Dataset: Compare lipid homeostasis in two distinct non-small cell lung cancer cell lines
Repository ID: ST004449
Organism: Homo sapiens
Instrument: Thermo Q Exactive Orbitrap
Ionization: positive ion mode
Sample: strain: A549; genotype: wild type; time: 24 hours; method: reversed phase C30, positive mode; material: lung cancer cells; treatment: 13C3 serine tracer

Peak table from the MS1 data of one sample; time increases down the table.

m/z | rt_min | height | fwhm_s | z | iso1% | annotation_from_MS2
392.264 | 30.34 | 6.1e5 | 40 | - | - |
478.316 | 30.40 | 8.4e5 | 304 | - | - |
282.279 | 30.40 | 7.8e5 | 497 | - | - |
965.864 | 30.42 | 6.7e5 | 26 | - | - |
684.612 | 30.44 | 5.8e6 | 194 | - | - |
700.607 | 30.44 | 2.3e6 | 186 | - | - |
679.636 | 30.44 | 1.4e6 | 86 | - | - |
650.664 | 30.44 | 9.8e5 | 87 | - | - |
400.321 | 30.44 | 8.6e5 | 194 | - | - |
698.647 | 30.44 | 7.1e5 | 95 | - | - |
625.589 | 30.45 | 1.0e6 | 90 | - | - |
391.284 | 30.51 | 1.3e6 | 432 | - | - |
701.619 | 30.78 | 2.6e8 | 194 | 1 | 49 |
685.624 | 30.78 | 1.6e8 | 194 | 1 | 48 |
681.651 | 30.78 | 1.2e8 | 194 | 1 | 47 | C42H85N2O4+
657.593 | 30.78 | 2.4e7 | 194 | 1 | 47 | C42H77N2O3+
683.609 | 30.78 | 1.2e7 | 194 | - | - |
985.881 | 30.78 | 7.7e6 | 126 | 1 | 25 |
419.315 | 30.78 | 7.0e6 | 207 | - | - | C26H43O4+
713.655 | 30.78 | 6.4e6 | 308 | 1 | 57 |
704.629 | 30.78 | 6.0e6 | 194 | - | - |
729.650 | 30.78 | 5.6e6 | 314 | - | - |
665.596 | 30.78 | 5.3e6 | 87 | - | - |
668.616 | 30.78 | 4.7e6 | 90 | - | - |
361.222 | 30.78 | 3.6e6 | 431 | - | - | Tributyl citrate, C18H32O7 [M+H]+
718.617 | 30.78 | 3.4e6 | 194 | - | - |
638.627 | 30.78 | 2.3e6 | 107 | 1 | 24 |
512.301 | 30.78 | 2.2e6 | 215 | - | - |
684.660 | 30.78 | 2.1e6 | 288 | - | - |
641.598 | 30.78 | 2.1e6 | 87 | 1 | 57 |
664.457 | 30.78 | 2.0e6 | 86 | - | - |
546.285 | 30.78 | 1.6e6 | 90 | - | - |
366.373 | 30.78 | 1.3e6 | 87 | - | - |
329.159 | 30.78 | 1.1e6 | 411 | - | - |
283.263 | 30.78 | 9.0e5 | 59 | - | - |
668.663 | 30.78 | 8.4e5 | 28 | - | - |
788.609 | 30.78 | 6.2e5 | 60 | - | - |
456.238 | 30.78 | 5.7e5 | 59 | - | - |
970.890 | 30.78 | 5.6e5 | 49 | - | - |
665.461 | 30.85 | 4.9e5 | 38 | - | - |
